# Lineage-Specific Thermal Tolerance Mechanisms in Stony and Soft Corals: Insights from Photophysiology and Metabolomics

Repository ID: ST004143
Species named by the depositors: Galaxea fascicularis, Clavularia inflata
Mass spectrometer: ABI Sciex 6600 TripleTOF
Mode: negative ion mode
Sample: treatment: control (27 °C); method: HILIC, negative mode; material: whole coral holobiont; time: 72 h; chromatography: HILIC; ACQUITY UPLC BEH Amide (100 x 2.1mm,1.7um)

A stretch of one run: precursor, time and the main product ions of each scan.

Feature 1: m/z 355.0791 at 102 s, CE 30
{"peaks": [[169.085, 32], [287.079, 73], [319.226, 1000], [337.233, 124], [337.249, 107]]}

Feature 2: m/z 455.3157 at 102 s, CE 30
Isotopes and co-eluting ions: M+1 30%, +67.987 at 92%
{"peaks": [[61.989, 130], [135.041, 88], [135.078, 59], [393.314, 251], [411.323, 257], [437.299, 344], [455.310, 1000]]}

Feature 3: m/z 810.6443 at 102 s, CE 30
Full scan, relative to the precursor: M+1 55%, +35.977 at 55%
{"peaks": [[179.057, 6], [630.588, 52], [648.602, 17], [808.079, 8], [810.652, 1000]]}

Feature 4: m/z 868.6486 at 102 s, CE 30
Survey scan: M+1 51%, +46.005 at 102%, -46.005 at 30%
{"peaks": [[794.551, 55], [794.578, 36], [794.599, 40], [808.635, 1000], [810.642, 156]]}

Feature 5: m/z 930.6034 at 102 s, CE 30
{"peaks": [[247.170, 49], [273.176, 41], [273.187, 41], [275.195, 82], [276.203, 62], [327.230, 258], [379.125, 72], [380.120, 36], [397.130, 327], [398.138, 198], [415.144, 114], [416.149, 101], [654.342, 127], [655.342, 32], [656.344, 119], [673.326, 72], [674.342, 410], [674.376, 80], [750.541, 881], [750.581, 34], [811.482, 124], [811.520, 212], [853.838, 36], [856.536, 63], [856.583, 1000], [856.641, 73]]}

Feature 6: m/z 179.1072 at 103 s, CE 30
{"peaks": [[59.014, 1000]]}

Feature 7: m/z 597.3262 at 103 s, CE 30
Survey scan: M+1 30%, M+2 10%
{"peaks": [[253.094, 91], [257.227, 43], [301.217, 1000]]}

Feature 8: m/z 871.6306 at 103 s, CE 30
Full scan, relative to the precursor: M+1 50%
{"peaks": [[61.990, 106], [810.644, 87], [811.651, 1000], [818.573, 32], [871.629, 254]]}

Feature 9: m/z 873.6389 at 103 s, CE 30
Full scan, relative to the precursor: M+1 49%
{"peaks": [[61.989, 842], [335.225, 128], [810.659, 54], [811.633, 48], [812.655, 96], [813.638, 84], [813.669, 72], [873.646, 1000]]}

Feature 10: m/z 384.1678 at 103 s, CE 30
{"peaks": [[61.990, 863], [111.080, 49], [138.061, 41], [154.094, 58], [155.078, 174], [182.054, 63], [348.265, 1000], [366.269, 89], [366.295, 134]]}

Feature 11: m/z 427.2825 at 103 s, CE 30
{"peaks": [[59.013, 452], [61.989, 824], [73.031, 112], [151.082, 322], [193.120, 364], [231.110, 199], [329.235, 712], [329.251, 830], [365.279, 1000]]}

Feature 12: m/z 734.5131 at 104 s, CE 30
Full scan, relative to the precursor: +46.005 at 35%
{"peaks": [[301.197, 311], [301.222, 194], [734.515, 1000]]}
